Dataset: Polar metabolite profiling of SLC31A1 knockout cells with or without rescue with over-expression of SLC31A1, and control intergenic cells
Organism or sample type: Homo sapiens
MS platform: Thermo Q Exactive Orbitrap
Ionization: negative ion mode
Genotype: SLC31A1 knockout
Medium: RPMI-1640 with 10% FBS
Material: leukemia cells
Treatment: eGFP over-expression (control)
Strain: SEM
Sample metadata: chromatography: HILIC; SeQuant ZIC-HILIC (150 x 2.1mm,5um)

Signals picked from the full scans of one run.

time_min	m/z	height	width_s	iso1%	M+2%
8.94	223.077	5.3e5	5	-	-
8.94	319.048	5.3e5	4	-	-
8.94	382.992	4.8e5	4	-	-
8.94	512.992	4.6e5	12	-	-
8.94	366.073	4.4e5	13	-	-
8.94	394.067	4.2e5	6	-	-
8.94	290.057	4.1e5	5	-	-
8.94	382.068	3.6e5	10	-	-
8.94	254.970	3.6e5	5	-	-
8.94	380.064	3.4e5	5	-	-
8.94	288.017	3.3e5	5	-	-
8.94	339.040	3.3e5	13	-	-
8.96	418.009	2.2e6	6	12	-
8.97	664.119	1.5e6	13	30	11
8.97	341.036	1.4e6	5	-	-
8.97	134.889	1.3e6	10	-	-
8.97	327.057	1.2e6	7	-	-
8.97	422.040	1.1e6	8	15	-
8.97	100.004	1.0e6	17	-	-
8.97	359.047	7.2e5	8	-	-
8.97	390.014	5.6e5	6	-	-
8.97	530.867	4.1e5	6	-	-
8.97	397.080	3.6e5	8	-	-
8.97	134.853	3.4e5	6	-	-
8.97	418.112	3.3e5	8	-	-
8.98	422.144	7.3e5	6	-	-
8.99	197.808	3.0e6	10	-	-
8.99	195.811	2.6e6	10	-	-
8.99	171.006	2.3e6	10	-	-
8.99	199.805	1.7e6	10	-	-
8.99	339.053	1.4e6	10	-	-
8.99	318.096	1.3e6	8	5	-
8.99	222.999	1.1e6	8	-	-
8.99	331.088	1.0e6	10	-	-
8.99	211.001	7.2e5	13	-	-
8.99	297.883	7.1e5	20	-	-
8.99	256.096	6.2e5	7	-	-
8.99	399.095	3.9e5	6	-	-
8.99	194.046	3.9e5	13	-	-
8.99	685.133	3.6e5	17	-	-
